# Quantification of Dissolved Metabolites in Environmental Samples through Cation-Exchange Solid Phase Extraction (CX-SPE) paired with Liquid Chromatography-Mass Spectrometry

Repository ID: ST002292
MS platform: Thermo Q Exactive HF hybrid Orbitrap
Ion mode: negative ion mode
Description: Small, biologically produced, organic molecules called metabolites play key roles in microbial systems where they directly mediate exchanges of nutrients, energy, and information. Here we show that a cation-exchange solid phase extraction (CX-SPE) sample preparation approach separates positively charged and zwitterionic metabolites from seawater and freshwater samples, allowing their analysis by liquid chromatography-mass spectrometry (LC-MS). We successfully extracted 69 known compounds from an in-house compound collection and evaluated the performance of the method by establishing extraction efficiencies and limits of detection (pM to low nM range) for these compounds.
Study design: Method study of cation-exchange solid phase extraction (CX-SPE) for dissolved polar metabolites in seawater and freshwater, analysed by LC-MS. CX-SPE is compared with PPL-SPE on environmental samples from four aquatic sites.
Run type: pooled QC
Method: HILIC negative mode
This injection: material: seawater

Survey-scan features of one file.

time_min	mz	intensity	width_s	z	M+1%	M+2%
9.63	150.886	5.5e4	12	-	-	-
9.63	310.131	5.1e4	16	-	-	-
9.63	537.214	4.8e4	85	-	-	-
9.63	217.108	4.7e4	11	-	-	-
9.63	100.998	4.7e4	9	-	-	-
9.63	436.115	4.3e4	10	-	-	-
9.63	271.062	4.0e4	6	-	-	-
9.64	256.060	2.2e5	32	-	-	-
9.64	336.899	1.1e5	13	-	-	-
9.64	191.019	9.3e4	15	-	-	-
9.64	215.093	7.0e4	28	-	-	-
9.64	184.007	5.7e4	19	-	-	-
9.64	121.943	3.9e4	23	-	-	-
9.64	343.996	3.8e4	16	-	-	-
9.66	184.061	1.8e5	17	-	-	-
9.66	455.099	5.3e4	23	-	-	-
9.69	364.890	1.2e5	5	-	-	-
9.69	366.887	4.4e4	10	-	-	-
9.71	179.035	2.7e5	11	1	9	-
9.71	180.926	4.5e4	7	-	-	-
9.71	79.029	4.4e4	25	-	-	-
9.71	227.439	4.1e4	36	-	-	-
9.72	264.006	4.6e4	12	-	-	-
9.74	61.027	4.8e4	10	-	-	-
9.75	135.044	1.2e5	13	-	-	-
9.77	76.003	4.7e4	22	-	-	-
9.78	61.996	2.5e5	6	-	-	-
9.78	199.025	6.2e4	8	-	-	-
9.78	226.045	4.2e4	7	-	-	-
9.78	84.044	3.7e4	9	-	-	-
9.81	99.044	6.7e4	22	-	-	-
9.81	95.984	4.5e4	19	-	-	-
9.83	143.034	1.6e5	24	-	-	-
9.83	61.998	5.4e4	7	-	-	-
9.83	181.059	4.0e4	7	-	-	-
9.85	383.115	1.1e5	15	-	-	-
9.86	61.017	1.4e5	6	-	-	-
9.86	355.099	8.4e4	41	-	-	-
9.86	136.936	5.0e4	11	-	-	-
9.86	307.043	4.9e4	9	-	-	-
9.86	123.067	4.7e4	22	-	-	-
9.86	182.994	4.4e4	11	-	-	-
9.88	272.019	1.8e5	95	-	-	-
9.88	61.027	4.9e4	13	-	-	-
9.88	297.154	3.8e4	40	-	-	-
9.89	219.088	6.7e4	14	-	-	-
9.89	61.036	5.3e4	20	-	-	-
9.89	117.045	3.9e4	71	-	-	-
9.91	61.001	2.7e5	5	-	-	-
9.91	182.013	4.4e4	8	-	-	-
9.92	79.956	1.8e5	17	-	-	-
9.92	87.019	1.3e5	12	-	-	-
9.92	94.963	5.1e4	61	-	-	-
9.92	459.140	4.5e4	22	-	-	-
9.94	167.053	1.2e5	27	-	-	-
9.94	152.035	4.7e4	49	-	-	-
9.96	118.014	8.1e4	11	-	-	-
9.96	262.094	6.1e4	21	-	-	-
9.96	207.050	3.8e4	25	-	-	-
9.96	197.083	3.8e4	12	-	-	-
9.96	240.089	3.7e4	37	-	-	-
9.97	191.056	8.6e4	18	-	-	-
9.97	94.996	5.3e4	40	-	-	-
10.02	136.991	5.4e4	41	-	-	-
10.02	193.073	3.7e4	28	-	-	-
10.03	61.002	2.2e5	4	-	-	-
10.03	125.899	1.1e5	65	-	-	-
10.03	207.030	3.9e4	10	-	-	-
10.03	108.045	3.9e4	12	-	-	-
10.03	257.240	3.7e4	41	-	-	-
10.05	61.996	2.5e5	9	-	-	-
10.05	114.935	1.4e5	16	-	-	-
10.05	270.996	5.6e4	13	-	-	-
10.05	416.564	4.9e4	23	-	-	-
10.08	95.975	1.1e5	37	-	-	-
10.08	180.078	3.9e4	36	-	-	-
10.13	61.036	6.9e4	12	-	-	-
10.13	138.981	5.5e4	11	-	-	-
10.14	167.053	1.2e5	32	-	-	-
10.16	239.115	2.6e5	9	-	-	-
10.16	289.070	1.2e5	10	-	-	-
10.16	119.024	1.1e5	7	-	-	-
10.16	76.987	8.9e4	5	-	-	-
10.16	158.047	7.4e4	31	-	-	-
10.16	79.029	6.9e4	7	-	-	-
10.16	123.067	4.1e4	9	-	-	-
10.16	149.054	3.9e4	19	-	-	-
10.16	132.020	3.8e4	31	-	-	-
10.17	253.093	2.7e5	11	1	10	13
10.17	210.079	1.1e5	7	-	-	-
10.17	184.002	4.2e4	10	-	-	-
10.17	226.074	4.0e4	62	-	-	-
10.19	228.070	5.0e4	26	-	-	-
10.19	61.027	4.7e4	13	-	-	-
10.19	176.046	4.4e4	15	-	-	-
10.19	182.047	4.0e4	9	-	-	-
10.19	241.085	3.7e4	23	-	-	-
10.21	227.441	3.8e4	11	-	-	-
10.22	250.037	1.6e5	72	-	-	-
10.24	78.918	9.0e4	5	-	-	-
10.25	114.935	1.5e5	9	-	-	-
10.25	127.896	4.6e4	57	-	-	-
10.27	123.901	2.3e5	405	-	-	-
10.27	173.082	2.2e5	14	-	-	-
10.27	337.907	1.3e5	68	-	-	-
10.27	212.018	5.3e4	61	-	-	-
10.27	184.991	4.1e4	12	-	-	-
10.29	94.962	5.6e4	92	-	-	-
10.29	177.992	5.3e4	11	-	-	-
10.30	251.995	5.4e4	10	-	-	-
10.30	82.960	4.0e4	26	-	-	-
10.30	61.004	3.7e4	13	-	-	-
10.32	207.030	8.0e4	10	-	-	-
10.33	210.004	1.5e5	9	-	-	-
10.33	166.014	8.9e4	15	-	-	-
10.35	118.050	2.3e5	13	-	-	-
10.35	410.565	6.1e4	12	-	-	-
10.35	163.040	4.7e4	12	-	-	-
10.35	147.045	3.9e4	12	-	-	-
10.35	191.035	3.7e4	11	-	-	-
10.38	61.001	2.8e5	11	-	-	-
10.41	117.018	2.2e5	20	-	-	-
10.41	108.019	1.5e5	24	-	-	-
10.41	114.935	1.4e5	9	-	-	-
10.41	156.056	7.7e4	6	-	-	-
10.41	115.029	7.5e4	5	-	-	-
10.41	115.014	5.4e4	5	-	-	-
10.41	231.088	4.8e4	29	-	-	-
10.43	203.056	8.3e4	24	-	-	-
10.43	136.936	6.2e4	124	-	-	-
10.43	61.027	5.9e4	25	-	-	-
10.43	61.036	3.8e4	5	-	-	-
10.45	177.981	2.0e5	10	-	-	-
10.45	344.041	1.8e5	10	-	-	-
10.45	212.877	3.8e4	66	-	-	-
10.45	241.085	3.8e4	9	-	-	-
10.46	312.012	1.5e5	178	-	-	-
10.46	61.017	1.3e5	13	-	-	-
10.46	254.698	4.3e4	13	-	-	-
10.46	473.283	3.8e4	5	-	-	-
10.48	179.997	7.7e4	8	-	-	-
10.48	127.025	5.8e4	16	-	-	-
10.48	88.039	5.7e4	15	-	-	-
10.49	69.008	8.8e4	15	-	-	-
10.51	65.997	1.8e5	25	-	-	-
10.51	76.003	6.0e4	38	-	-	-
10.51	205.997	4.2e4	9	-	-	-
10.51	244.906	3.8e4	9	-	-	-
10.54	79.956	2.0e5	50	-	-	-
10.54	201.015	5.9e4	11	-	-	-
10.54	97.971	4.8e4	7	-	-	-
10.56	301.999	3.7e4	7	-	-	-
10.59	112.040	5.9e4	7	-	-	-
10.59	227.438	4.3e4	73	-	-	-
10.61	81.045	3.4e5	72	-	-	-
10.61	85.028	3.2e5	20	-	-	-
10.61	134.072	1.0e5	12	-	-	-
10.61	104.024	6.7e4	10	-	-	-
10.61	79.029	6.4e4	21	-	-	-
10.61	148.062	4.8e4	43	-	-	-
10.61	339.121	4.7e4	12	-	-	-
10.62	221.024	1.5e5	7	-	-	-
10.64	213.010	6.5e4	12	-	-	-
10.66	226.109	5.1e4	15	-	-	-
10.66	78.973	5.0e4	112	-	-	-
10.66	166.014	4.0e4	16	-	-	-
10.67	147.067	3.5e5	11	-	-	-
10.67	175.062	3.3e5	11	-	-	-
10.67	108.019	3.2e5	6	-	-	-
10.67	93.008	2.9e5	10	-	-	-
10.67	186.078	2.9e5	33	-	-	-
10.67	146.072	2.8e5	5	-	-	-
10.67	78.918	2.7e5	5	-	-	-
10.67	189.078	2.6e5	19	-	-	-
10.67	61.002	2.5e5	6	-	-	-
10.67	80.916	2.5e5	6	-	-	-
10.67	80.011	2.4e5	713	-	-	-
10.67	135.067	2.3e5	6	-	-	-
10.67	139.965	2.2e5	5	-	-	-
10.67	138.067	2.1e5	23	-	-	-
10.67	172.063	2.1e5	10	-	-	-
10.67	235.954	2.0e5	19	-	-	-
10.67	177.078	1.9e5	23	-	-	-
10.67	198.079	1.9e5	12	-	-	-
10.67	160.062	1.9e5	5	-	-	-
10.67	202.074	1.9e5	10	-	-	-
10.67	200.094	1.9e5	5	-	-	-
10.67	190.073	1.9e5	12	-	-	-
10.67	137.035	1.8e5	22	-	-	-
10.67	216.089	1.7e5	11	-	-	-
10.67	113.035	1.7e5	9	-	-	-
10.67	96.008	1.7e5	25	-	-	-
10.67	63.991	1.6e5	4	-	-	-
10.67	200.002	1.6e5	3	-	-	-
10.67	84.019	1.6e5	5	-	-	-
10.67	97.040	1.5e5	34	-	-	-
10.67	225.090	1.5e5	10	-	-	-
10.67	160.051	1.5e5	11	-	-	-
10.67	346.872	1.4e5	4	-	-	-
10.67	119.024	1.4e5	12	-	-	-
